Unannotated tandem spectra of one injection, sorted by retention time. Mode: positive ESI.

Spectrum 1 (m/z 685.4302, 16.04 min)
Product m/z	Height
227.1362	0.040
229.1546	0.037
241.1548	0.038
281.1923	0.035
283.2015	0.065
297.2264	0.051
441.2763	0.120
442.2755	0.041
455.2930	0.041
501.2939	0.077
502.3004	0.049
565.3983	0.504
566.4055	0.224
567.4050	0.043
625.4224	1.000
626.4272	0.520
627.4188	0.076
627.4924	0.061

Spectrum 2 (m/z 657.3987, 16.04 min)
Product m/z	Height
109.0984	0.089
159.0795	0.341
161.0893	0.086
173.0967	0.085
175.1130	0.058
191.0690	0.246
199.1127	0.063
201.1281	0.079
205.0855	0.168
213.1294	0.117
215.1388	0.092
227.1436	0.312
228.1544	0.058
241.1563	0.089
283.2027	1.000
284.2043	0.291
455.2476	0.161
473.2642	0.274
474.2726	0.120
541.3344	0.075
579.3708	0.094
580.3973	0.080
597.3857	0.422
598.3922	0.128
599.3964	0.080
601.3588	0.137
602.3613	0.066
639.3875	0.086

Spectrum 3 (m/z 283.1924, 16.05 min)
Product m/z	Height
69.0689	0.201
109.1027	0.131
143.0804	0.125
145.0643	0.134
157.1015	0.132
158.1037	0.124
159.0804	0.349
161.0975	0.246
171.0789	0.337
172.0835	0.155
173.0935	0.472
175.1101	0.295
185.0955	0.921
186.1019	0.146
187.1101	0.153
198.1071	0.189
199.1103	0.667
199.1446	0.192
200.1152	0.159
201.1263	0.444
212.1167	0.274
213.1255	1.000
214.1306	0.382
215.1423	0.759
216.1509	0.156
227.1425	0.853
228.1467	0.311
241.1617	0.360

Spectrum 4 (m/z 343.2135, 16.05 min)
Product m/z	Height
69.0706	0.065
81.0688	0.247
95.0856	0.061
109.1003	0.130
121.0642	0.071
133.0634	0.056
145.0661	0.080
147.0794	0.073
159.0803	0.133
161.0951	0.583
162.1002	0.087
171.0790	0.206
173.0944	0.295
175.1102	0.958
176.1160	0.100
185.0952	0.395
187.1089	0.108
199.1108	0.231
201.1255	0.275
213.1259	0.353
214.1320	0.075
215.1427	0.282
216.1452	0.056
227.1415	1.000
228.1449	0.237
241.1593	0.146
283.2040	0.646
284.2072	0.176

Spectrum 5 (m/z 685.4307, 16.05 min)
Product m/z	Height
227.1446	0.035
283.2042	0.041
297.2202	0.046
441.2742	0.079
501.2939	0.087
502.2985	0.031
565.4012	0.539
566.4047	0.237
567.4009	0.048
625.4207	1.000
626.4241	0.509
627.4250	0.081

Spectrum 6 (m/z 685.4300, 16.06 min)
Product m/z	Height
227.1436	0.039
283.2039	0.056
297.2180	0.038
441.2758	0.069
501.2988	0.073
502.2939	0.032
509.3360	0.031
565.4001	0.479
566.4046	0.229
567.4067	0.037
625.4214	1.000
626.4233	0.446
627.4214	0.077

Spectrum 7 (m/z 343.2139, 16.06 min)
Product m/z	Height
69.0688	0.059
81.0688	0.208
109.1001	0.126
121.0652	0.056
145.0637	0.047
145.1009	0.049
147.0784	0.051
159.0801	0.140
161.0945	0.493
162.0984	0.063
171.0785	0.175
173.0950	0.298
174.0979	0.052
175.1104	0.876
176.1146	0.094
185.0947	0.314
187.1114	0.093
199.1107	0.200
201.1273	0.282
213.1263	0.299
214.1311	0.080
215.1414	0.259
216.1424	0.055
227.1413	1.000
228.1457	0.212
241.1571	0.181
283.2041	0.576
284.2074	0.147

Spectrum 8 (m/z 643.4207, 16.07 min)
Product m/z	Height
159.0794	0.111
161.0958	0.274
171.0775	0.096
173.0939	0.109
175.1113	0.209
177.0891	0.117
187.1100	0.106
213.1255	0.155
215.1393	0.100
227.1419	0.118
229.1578	0.174
267.1720	0.094
269.1855	0.095
281.1889	0.239
283.2003	0.161
295.2053	0.105
297.2171	0.105
441.2786	0.265
442.2783	0.099
455.2826	0.100
509.3376	0.090
565.4012	1.000
566.4039	0.492
567.4064	0.126
583.4194	0.371
584.4127	0.248
625.4260	0.149
626.4276	0.086

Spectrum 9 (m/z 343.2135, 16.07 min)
Product m/z	Height
69.0687	0.068
81.0688	0.211
83.0843	0.048
109.1006	0.102
145.0640	0.074
145.0984	0.053
147.0782	0.068
159.0814	0.143
161.0946	0.507
162.1000	0.046
171.0803	0.172
173.0952	0.271
175.1106	0.882
176.1146	0.099
185.0951	0.305
186.0988	0.045
187.1104	0.096
199.1115	0.240
201.1258	0.203
212.1170	0.051
213.1261	0.334
214.1308	0.086
215.1415	0.242
227.1415	1.000
228.1441	0.207
241.1574	0.170
283.2038	0.572
284.2067	0.156

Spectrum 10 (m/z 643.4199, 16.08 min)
Product m/z	Height
159.0776	0.077
161.0932	0.290
173.0950	0.122
175.1101	0.215
177.0890	0.098
201.1263	0.074
211.1100	0.081
213.1256	0.104
215.1426	0.152
227.1427	0.137
229.1571	0.191
231.1675	0.067
239.1400	0.066
241.1560	0.082
269.1883	0.079
281.1869	0.183
281.2348	0.066
283.2036	0.250
284.2042	0.069
297.2160	0.093
441.2719	0.202
565.4033	1.000
566.4011	0.448
567.3986	0.071
583.4111	0.477
584.4124	0.210
625.4172	0.132
626.4122	0.081

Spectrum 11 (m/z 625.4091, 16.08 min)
Product m/z	Height
157.0634	0.091
159.0795	0.135
161.1023	0.108
175.1126	0.098
213.1278	0.188
227.1496	0.104
229.1540	0.139
253.1601	0.080
269.1851	0.118
270.1910	0.079
281.1844	0.219
282.1941	0.099
283.2084	0.201
295.2042	0.160
297.2282	0.112
329.1453	0.078
441.2726	0.391
442.2806	0.192
442.3277	0.123
455.2841	0.151
467.3043	0.088
495.3395	0.084
501.3056	0.200
509.3438	0.143
510.3577	0.090
565.4000	1.000
566.4053	0.559
567.4028	0.169

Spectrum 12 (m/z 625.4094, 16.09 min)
Product m/z	Height
109.0986	0.061
159.0816	0.074
161.0972	0.056
173.0959	0.113
175.1084	0.104
201.1243	0.086
213.1234	0.110
225.1276	0.062
227.1396	0.062
229.1668	0.055
241.1581	0.063
269.2035	0.061
281.1820	0.102
283.2046	0.192
295.1987	0.055
349.2550	0.057
439.2673	0.059
441.2733	0.212
442.2841	0.142
453.2848	0.067
455.2980	0.111
497.3514	0.060
501.2977	0.130
502.3087	0.081
509.3410	0.114
565.4032	1.000
566.4027	0.510
567.4128	0.088

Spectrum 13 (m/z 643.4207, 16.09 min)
Product m/z	Height
109.0982	0.095
157.0664	0.069
161.0951	0.197
171.0797	0.070
173.0928	0.142
175.1100	0.165
177.0913	0.106
201.1241	0.089
213.1310	0.082
215.1441	0.158
225.1238	0.133
227.1389	0.191
229.1586	0.161
241.1573	0.099
267.1767	0.079
269.1934	0.104
281.1886	0.189
283.2030	0.317
441.2744	0.188
442.2785	0.086
565.4009	1.000
566.3994	0.464
567.4064	0.094
583.4139	0.480
584.4213	0.187
625.4228	0.168
626.4212	0.127
643.4293	0.157

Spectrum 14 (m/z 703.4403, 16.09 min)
Product m/z	Height
161.0954	0.120
175.1113	0.106
185.0895	0.045
201.1254	0.084
213.1254	0.124
215.1400	0.084
225.1267	0.053
227.1416	0.360
228.1448	0.085
229.1546	0.089
241.1573	0.066
269.1869	0.093
281.1883	0.086
282.1896	0.049
283.2035	1.000
284.2091	0.224
285.2159	0.065
287.1676	0.044
297.2175	0.081
299.2017	0.044
441.2777	0.106
501.2930	0.084
565.4009	0.875
566.4034	0.448
567.4031	0.068
625.4209	0.667
626.4240	0.322
627.4152	0.072

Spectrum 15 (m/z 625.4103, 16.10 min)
Product m/z	Height
109.0987	0.063
123.1133	0.064
137.1271	0.052
159.0783	0.081
161.1000	0.065
175.1105	0.104
213.1241	0.105
215.1421	0.087
225.1216	0.106
227.1383	0.075
229.1592	0.069
229.1884	0.069
255.1698	0.054
269.1888	0.065
281.1943	0.160
283.2014	0.131
297.2211	0.074
401.2435	0.089
441.2755	0.282
442.2662	0.099
495.3203	0.074
501.2920	0.103
502.2999	0.094
509.3289	0.065
565.4012	1.000
566.4065	0.503
567.4080	0.098
625.4186	0.932

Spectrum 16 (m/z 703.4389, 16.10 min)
Product m/z	Height
161.0941	0.112
173.0955	0.068
175.1101	0.077
187.1078	0.044
201.1270	0.087
213.1253	0.098
215.1405	0.101
225.1262	0.047
227.1407	0.301
228.1455	0.067
229.1580	0.087
241.1589	0.056
269.1886	0.076
281.1872	0.103
283.2047	1.000
284.2072	0.184
285.2150	0.066
297.2159	0.050
441.2678	0.127
442.2765	0.050
501.2946	0.122
565.4014	0.863
566.4053	0.418
567.4075	0.073
583.4123	0.053
625.4217	0.580
626.4249	0.266
627.4262	0.083

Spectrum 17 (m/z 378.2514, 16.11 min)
Product m/z	Height
69.0686	0.143
81.0677	0.080
109.0996	0.075
133.0642	0.068
147.0783	0.221
159.0808	0.208
161.0943	0.283
171.0798	0.117
173.0940	0.211
175.1118	0.407
177.0900	1.000
178.0947	0.132
185.0943	0.147
187.1094	0.151
191.1035	0.202
199.1105	0.163
201.1242	0.254
213.1242	0.199
214.1298	0.086
215.1396	0.489
216.1462	0.084
227.1413	0.749
228.1456	0.222
241.1578	0.197
271.2066	0.099
283.2041	0.691
284.2050	0.171
301.2138	0.083

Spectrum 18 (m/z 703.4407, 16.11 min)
Product m/z	Height
161.0958	0.136
173.0924	0.057
175.1102	0.133
201.1266	0.109
213.1245	0.094
215.1391	0.079
227.1397	0.399
228.1469	0.054
229.1570	0.079
269.1884	0.155
281.1897	0.110
283.2043	1.000
284.2049	0.216
285.2133	0.052
297.2157	0.087
299.1981	0.054
441.2794	0.135
442.2862	0.057
455.2855	0.054
501.3001	0.106
509.3320	0.071
565.4015	0.892
566.4049	0.466
567.4046	0.063
583.4080	0.076
625.4185	0.694
626.4208	0.312
627.4342	0.089

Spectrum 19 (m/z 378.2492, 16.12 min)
Product m/z	Height
69.0685	0.105
81.0683	0.078
109.0995	0.057
147.0795	0.194
159.0779	0.179
161.0943	0.334
171.0812	0.113
173.0958	0.185
175.1111	0.369
177.0902	1.000
178.0922	0.082
185.0946	0.136
187.1099	0.124
191.1051	0.067
199.1107	0.121
201.1262	0.198
202.1287	0.069
213.1249	0.224
214.1290	0.056
215.1418	0.302
216.1500	0.070
227.1432	0.643
228.1466	0.139
241.1545	0.140
271.2056	0.071
283.2032	0.660
284.2072	0.172
301.2172	0.068

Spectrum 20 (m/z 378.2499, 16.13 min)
Product m/z	Height
69.0687	0.143
81.0680	0.076
109.0993	0.061
123.1149	0.055
147.0780	0.243
159.0810	0.170
161.0973	0.248
171.0799	0.122
173.0947	0.211
175.1114	0.415
177.0901	1.000
178.0915	0.169
185.0948	0.165
187.1092	0.141
191.1059	0.144
199.1098	0.145
201.1264	0.216
213.1273	0.306
215.1394	0.464
227.1421	0.797
228.1472	0.132
229.1504	0.058
241.1602	0.114
271.2027	0.102
283.2032	0.879
284.2090	0.209
301.2133	0.155
302.2063	0.055

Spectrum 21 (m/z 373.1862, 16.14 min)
Product m/z	Height
67.0528	0.098
81.0665	0.066
109.1003	1.000
110.1061	0.077
147.0812	0.074
157.0931	0.061
159.0836	0.058
175.0774	0.054
201.0863	0.107
203.0636	0.140
205.0839	0.428
217.0851	0.088
227.1653	0.057
229.0845	0.080
230.0876	0.062
243.0997	0.079
292.2498	0.072
313.1784	0.411

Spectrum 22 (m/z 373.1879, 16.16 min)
Product m/z	Height
67.0518	0.080
83.0815	0.045
109.1015	1.000
110.1032	0.068
153.0511	0.052
157.1078	0.040
183.0839	0.038
201.0834	0.049
203.1284	0.039
205.0859	0.372
206.0817	0.050
217.0874	0.052
229.0840	0.087
232.0983	0.051
243.0960	0.071
296.1686	0.065
313.1789	0.351
313.2829	0.044
314.1834	0.155

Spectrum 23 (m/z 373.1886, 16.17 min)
Product m/z	Height
67.0530	0.153
68.0641	0.035
69.0678	0.039
81.0701	0.053
95.0833	0.063
109.1002	1.000
110.1048	0.088
131.0854	0.032
169.1036	0.044
177.0481	0.038
179.0603	0.046
187.0727	0.084
203.0620	0.057
205.0826	0.356
206.0893	0.048
211.1104	0.042
228.0952	0.035
229.0824	0.086
233.0945	0.035
239.1239	0.048
243.1003	0.079
257.1155	0.050
283.1715	0.034
285.1764	0.052
312.8146	0.033
313.1789	0.415
314.1917	0.132

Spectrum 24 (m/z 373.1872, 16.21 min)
Product m/z	Height
67.0544	0.098
81.0711	0.035
83.0826	0.056
109.1003	0.995
110.1041	0.081
159.0800	0.041
173.0531	0.065
187.0761	0.031
193.0895	0.032
203.0696	0.053
205.0860	0.267
206.0852	0.037
211.0701	0.042
211.1089	0.036
215.0696	0.039
217.0840	0.134
225.0916	0.035
227.1041	0.038
229.0832	0.136
230.0874	0.043
231.0934	0.054
243.1008	0.163
257.1138	0.082
285.1770	0.041
295.1654	0.053
313.1774	1.000
314.1812	0.201
315.2083	0.039

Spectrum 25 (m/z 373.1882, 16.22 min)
Product m/z	Height
67.0554	0.087
69.0682	0.037
81.0673	0.057
83.0842	0.091
109.1007	1.000
110.1026	0.067
159.0788	0.032
177.0551	0.046
187.0732	0.075
203.0686	0.046
205.0863	0.341
215.0702	0.031
217.0827	0.149
229.0847	0.134
243.0986	0.190
244.1114	0.032
245.1126	0.030
257.1171	0.073
267.1640	0.034
285.1888	0.057
295.1672	0.036
313.1774	0.937
314.1787	0.184

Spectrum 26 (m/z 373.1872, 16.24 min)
Product m/z	Height
67.0523	0.105
69.0688	0.040
81.0683	0.057
83.0849	0.059
109.1004	1.000
110.1039	0.091
187.0758	0.033
199.0764	0.030
203.0712	0.037
205.0848	0.272
206.0908	0.042
211.1082	0.033
217.0853	0.085
229.0845	0.094
230.0853	0.035
231.1015	0.043
243.0997	0.116
257.1163	0.043
267.1708	0.031
313.1779	0.639
314.1823	0.103

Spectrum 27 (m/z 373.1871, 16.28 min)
Product m/z	Height
67.0540	0.074
81.0690	0.031
109.1003	1.000
110.1040	0.086
187.0746	0.031
205.0847	0.286
206.0866	0.040
229.0853	0.055
243.0991	0.046
313.1783	0.276
314.1811	0.063

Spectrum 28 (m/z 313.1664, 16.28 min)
Product m/z	Height
67.0543	0.187
69.0647	0.058
79.0514	0.039
81.0714	0.107
95.0898	0.070
107.0850	0.051
109.1005	1.000
110.1069	0.105
141.0588	0.037
159.0837	0.069
173.0546	0.042
175.0884	0.033
176.0461	0.038
177.0655	0.048
187.0752	0.065
188.0785	0.033
197.0940	0.037
201.0947	0.065
203.0690	0.107
204.0771	0.055
205.0869	0.115
227.1973	0.038
229.0858	0.076
231.0916	0.050
243.0918	0.035
270.1581	0.034

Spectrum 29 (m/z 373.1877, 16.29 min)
Product m/z	Height
67.0533	0.078
109.1003	1.000
110.1046	0.075
187.0734	0.042
205.0848	0.287
217.0844	0.031
229.0866	0.055
243.1004	0.042
313.1788	0.259
314.1800	0.058

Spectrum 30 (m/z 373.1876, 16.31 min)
Product m/z	Height
67.0531	0.075
109.1003	1.000
110.1034	0.086
187.0751	0.037
205.0851	0.298
206.0885	0.042
217.0845	0.032
229.0848	0.063
243.0999	0.034
285.1822	0.030
313.1778	0.276
314.1811	0.063

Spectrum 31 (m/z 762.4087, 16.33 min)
Product m/z	Height
109.0999	0.048
205.0817	0.043
265.1080	0.033
313.1786	0.266
314.1849	0.062
373.1993	1.000
374.2043	0.244
375.1996	0.032
578.7665	0.037

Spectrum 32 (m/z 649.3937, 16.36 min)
Product m/z	Height
159.0774	0.048
199.1132	0.062
201.1217	0.082
203.0739	0.052
215.1506	0.066
227.1402	0.246
228.1518	0.047
245.1596	0.072
283.2049	1.000
284.2079	0.287
299.1997	0.114
301.2086	0.280
302.2184	0.050
311.1695	0.046
313.1785	0.085
315.1894	0.045
331.1856	0.164
349.1962	0.116
358.2669	0.043
588.7126	0.045
595.3414	0.043
595.4278	0.058
613.3614	0.199
613.4360	0.150
614.3928	0.048
631.3961	0.353
632.4005	0.131
633.3809	0.062

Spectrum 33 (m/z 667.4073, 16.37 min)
Product m/z	Height
109.1252	0.098
159.0769	0.093
173.0935	0.088
187.1114	0.069
201.1298	0.094
213.1172	0.083
215.1334	0.070
227.1440	0.258
245.1488	0.201
283.2053	1.000
284.2059	0.198
285.2107	0.101
301.2129	0.535
302.2115	0.088
313.1726	0.191
314.1817	0.077
317.2039	0.127
331.1900	0.744
332.1827	0.086
349.2117	0.227
595.3747	0.082
613.3851	0.151
614.3830	0.166
631.3911	0.250
632.3500	0.098
632.4092	0.142
632.5277	0.099
633.3942	0.067

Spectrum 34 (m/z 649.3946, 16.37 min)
Product m/z	Height
95.1096	0.042
159.0800	0.044
161.0953	0.049
173.0974	0.058
185.0888	0.055
199.1154	0.040
215.1441	0.055
227.1412	0.190
245.1521	0.187
246.1501	0.044
283.2061	1.000
284.2070	0.301
285.2113	0.070
299.1961	0.097
301.2129	0.170
302.2198	0.087
329.1782	0.046
331.1859	0.142
489.2549	0.045
595.3827	0.043
613.3937	0.169
613.4664	0.088
614.3990	0.062
631.3978	0.282
631.4780	0.073
631.5457	0.039
632.4044	0.096
635.9162	0.043

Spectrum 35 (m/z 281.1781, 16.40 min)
Product m/z	Height
69.0899	0.928
161.1155	0.871
185.0898	0.714
211.1061	0.714
213.1491	1.000
214.1244	0.914
225.1243	0.943
226.1628	0.771

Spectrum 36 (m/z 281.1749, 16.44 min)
Product m/z	Height
83.0934	0.690
121.1067	0.513
185.0934	0.575
193.0930	0.540
196.0868	0.478
197.0949	0.557
211.1069	0.752
225.1471	1.000
226.1305	0.663
227.1626	0.469
239.1389	0.663
241.1731	0.460
251.1739	0.566
266.1850	0.894
266.2327	0.478

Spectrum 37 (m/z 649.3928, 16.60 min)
Product m/z	Height
159.0757	0.077
161.0968	0.061
173.0880	0.074
201.1271	0.088
213.1247	0.111
227.1426	0.319
245.1499	0.161
257.1335	0.058
281.1957	0.068
283.2050	0.590
284.2078	0.170
285.2138	0.090
299.1960	0.184
300.2040	0.111
301.2100	0.273
311.1611	0.094
327.1952	0.061
331.1893	0.091
349.2018	0.124
473.2455	0.055
595.3680	0.079
613.3844	0.452
614.3700	0.210
614.5109	0.055
631.3927	1.000
632.3978	0.467
633.4140	0.079
647.3982	0.061

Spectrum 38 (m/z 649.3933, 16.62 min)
Product m/z	Height
109.0988	0.065
127.1141	0.070
159.0786	0.057
171.0774	0.054
213.1266	0.113
225.1314	0.047
227.1426	0.133
245.1481	0.134
281.1883	0.065
283.2042	0.715
283.2826	0.063
284.2088	0.135
299.1956	0.364
300.2038	0.139
301.2162	0.185
302.2145	0.101
345.2043	0.073
557.3171	0.048
575.3452	0.057
595.3816	0.119
596.3897	0.056
613.3802	0.312
614.3871	0.251
615.3943	0.057
631.3954	1.000
631.5889	0.057
632.3968	0.424
633.3918	0.064

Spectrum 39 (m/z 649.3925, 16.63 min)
Product m/z	Height
127.1104	0.063
159.0793	0.057
173.0932	0.066
201.1242	0.057
227.1434	0.140
228.1408	0.068
245.1508	0.116
245.1955	0.053
271.1358	0.075
281.1884	0.086
283.2078	0.515
284.2056	0.071
299.1989	0.310
300.1948	0.049
301.2131	0.168
331.1922	0.066
345.1986	0.079
557.3133	0.047
575.3265	0.079
595.3724	0.141
596.3843	0.050
613.3862	0.636
614.3868	0.283
615.3882	0.057
631.3944	1.000
631.6768	0.050
632.4036	0.533
633.4153	0.067

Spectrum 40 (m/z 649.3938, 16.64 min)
Product m/z	Height
127.1091	0.043
159.0786	0.089
213.1254	0.047
215.0688	0.037
227.1442	0.099
228.1490	0.046
241.1558	0.036
245.1524	0.112
281.1877	0.055
282.1925	0.039
283.2053	0.483
284.2106	0.147
299.1985	0.329
300.1988	0.078
301.2117	0.141
302.2189	0.069
331.1881	0.051
345.2006	0.080
575.3370	0.067
577.3397	0.042
595.3760	0.145
613.3870	0.535
614.3882	0.216
615.4003	0.054
631.3942	1.000
632.3974	0.587
633.4097	0.098
633.4934	0.053

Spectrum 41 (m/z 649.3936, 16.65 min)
Product m/z	Height
127.1166	0.050
159.0759	0.040
201.1261	0.037
203.0694	0.031
215.0687	0.072
215.1410	0.040
227.1398	0.086
245.1530	0.062
257.1125	0.030
271.1358	0.051
281.1866	0.077
283.2059	0.418
284.2086	0.055
299.1977	0.204
300.2057	0.044
301.2152	0.105
327.1962	0.031
331.1857	0.042
345.2074	0.116
575.3284	0.041
595.3812	0.095
596.4009	0.031
613.3815	0.368
614.3878	0.209
615.4176	0.035
631.3951	1.000
632.4005	0.448
633.4036	0.091

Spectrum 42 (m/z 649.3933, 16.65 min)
Product m/z	Height
109.1002	0.033
213.1244	0.042
215.0683	0.048
227.1442	0.060
228.1427	0.030
245.1505	0.067
271.1289	0.050
281.1920	0.064
283.2029	0.349
284.2045	0.068
297.1830	0.032
299.2036	0.165
300.1984	0.054
301.2118	0.076
331.1947	0.037
345.2029	0.099
473.2518	0.037
557.3469	0.038
575.3476	0.044
595.3781	0.081
596.3962	0.059
613.3863	0.444
614.4036	0.195
615.3951	0.038
631.3951	1.000
631.6037	0.033
632.3979	0.526
633.4110	0.083

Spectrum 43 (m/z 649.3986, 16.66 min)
Product m/z	Height
211.1070	0.032
215.0695	0.069
227.1431	0.082
245.1526	0.046
271.2064	0.038
281.1920	0.074
283.2068	0.275
284.2069	0.059
299.1984	0.139
300.2022	0.072
301.2143	0.109
331.1856	0.035
345.2021	0.042
473.2617	0.044
575.3371	0.050
595.3788	0.062
596.3885	0.030
613.3881	0.420
614.3835	0.275
614.4580	0.086
615.3906	0.052
631.3962	1.000
632.4026	0.415
633.4057	0.077

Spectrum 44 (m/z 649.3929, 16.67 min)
Product m/z	Height
127.1082	0.068
159.0803	0.040
161.0913	0.031
215.0616	0.051
227.1366	0.070
245.1523	0.049
257.1442	0.039
271.1273	0.079
281.1838	0.052
283.1994	0.264
299.1956	0.233
300.1978	0.047
301.2150	0.081
313.1732	0.041
327.1900	0.047
345.2083	0.058
471.2825	0.037
473.2596	0.037
527.3188	0.034
575.3289	0.050
576.3187	0.038
595.3792	0.068
613.3861	0.414
614.3878	0.163
615.3848	0.039
631.3959	1.000
632.3993	0.474
633.4035	0.080

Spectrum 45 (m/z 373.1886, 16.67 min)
Product m/z	Height
67.0552	0.113
81.0702	0.066
83.0873	0.043
109.1004	1.000
110.1029	0.087
159.0802	0.032
187.0737	0.085
203.0772	0.038
205.0834	0.331
206.0922	0.031
213.0870	0.042
215.0977	0.031
227.1057	0.052
229.0864	0.085
230.0881	0.047
243.0977	0.060
253.1893	0.030
269.1817	0.032
295.1614	0.059
313.1734	0.291
314.1832	0.074
315.2128	0.062

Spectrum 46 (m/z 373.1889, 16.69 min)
Product m/z	Height
67.0536	0.063
109.1002	1.000
110.1037	0.110
159.0795	0.039
177.0874	0.036
187.0742	0.050
201.0867	0.042
205.0844	0.252
206.0889	0.034
217.0857	0.056
227.1080	0.040
229.0879	0.086
239.1079	0.051
243.0988	0.078
245.1059	0.042
295.1605	0.065
313.1794	0.245
314.1840	0.094
315.1910	0.143

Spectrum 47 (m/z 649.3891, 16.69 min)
Product m/z	Height
127.1081	0.049
215.0703	0.060
227.1429	0.044
257.1151	0.043
271.1316	0.056
281.1839	0.103
282.1845	0.055
283.2065	0.095
297.1825	0.045
299.1979	0.179
299.2669	0.033
300.2056	0.075
301.2573	0.033
327.1917	0.046
345.2078	0.050
346.2076	0.038
473.2676	0.048
491.2593	0.036
557.3839	0.038
575.3598	0.101
595.3729	0.086
596.3772	0.055
613.3811	0.437
614.3904	0.193
615.3900	0.074
631.3952	1.000
632.3953	0.540
633.4153	0.142

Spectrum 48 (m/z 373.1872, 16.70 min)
Product m/z	Height
67.0535	0.064
83.0835	0.043
109.1001	1.000
110.1021	0.053
159.0758	0.030
203.0701	0.044
205.0837	0.330
217.0879	0.035
229.0808	0.064
230.0900	0.043
231.1012	0.050
285.1960	0.034
295.1675	0.055
313.1774	0.273
314.1824	0.093
315.1959	0.136
316.1958	0.042

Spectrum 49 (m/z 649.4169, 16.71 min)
Product m/z	Height
127.1122	0.058
225.1252	0.031
243.0983	0.032
245.1524	0.037
271.1365	0.059
271.2059	0.042
281.1883	0.047
282.1892	0.047
283.2035	0.085
299.2000	0.125
300.2022	0.034
301.2097	0.070
327.2040	0.035
345.2054	0.058
491.2743	0.038
527.2964	0.040
557.3296	0.037
575.3382	0.049
575.4643	0.037
595.3871	0.121
596.3771	0.068
613.3856	0.432
614.3810	0.230
615.4106	0.067
631.3957	1.000
632.3948	0.487
633.3896	0.099

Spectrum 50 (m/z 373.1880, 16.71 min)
Product m/z	Height
67.0549	0.071
81.0676	0.044
83.0844	0.042
109.1005	1.000
110.1042	0.067
187.0739	0.040
193.0862	0.031
205.0858	0.280
206.0887	0.049
217.0774	0.055
229.0853	0.083
230.0962	0.048
243.1018	0.064
285.1828	0.035
295.1648	0.042
313.1785	0.304
314.1808	0.116
315.1956	0.225
316.1918	0.042
333.2052	0.033

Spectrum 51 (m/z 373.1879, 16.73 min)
Product m/z	Height
67.0533	0.081
69.0676	0.034
81.0687	0.031
109.1003	1.000
110.1034	0.098
187.0701	0.052
193.0835	0.045
203.0682	0.041
205.0850	0.338
206.0852	0.038
207.0988	0.035
229.0844	0.120
230.0877	0.042
231.0996	0.052
243.1008	0.070
257.1127	0.036
285.1795	0.036
295.1633	0.037
313.1775	0.318
314.1816	0.082
315.1923	0.248
316.2000	0.031
333.2035	0.035

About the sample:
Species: Eremophila scoparia
MS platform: micrOTOF-Q II
Setting: eremean
Phylogenetic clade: h14
Material: leaf extract
Data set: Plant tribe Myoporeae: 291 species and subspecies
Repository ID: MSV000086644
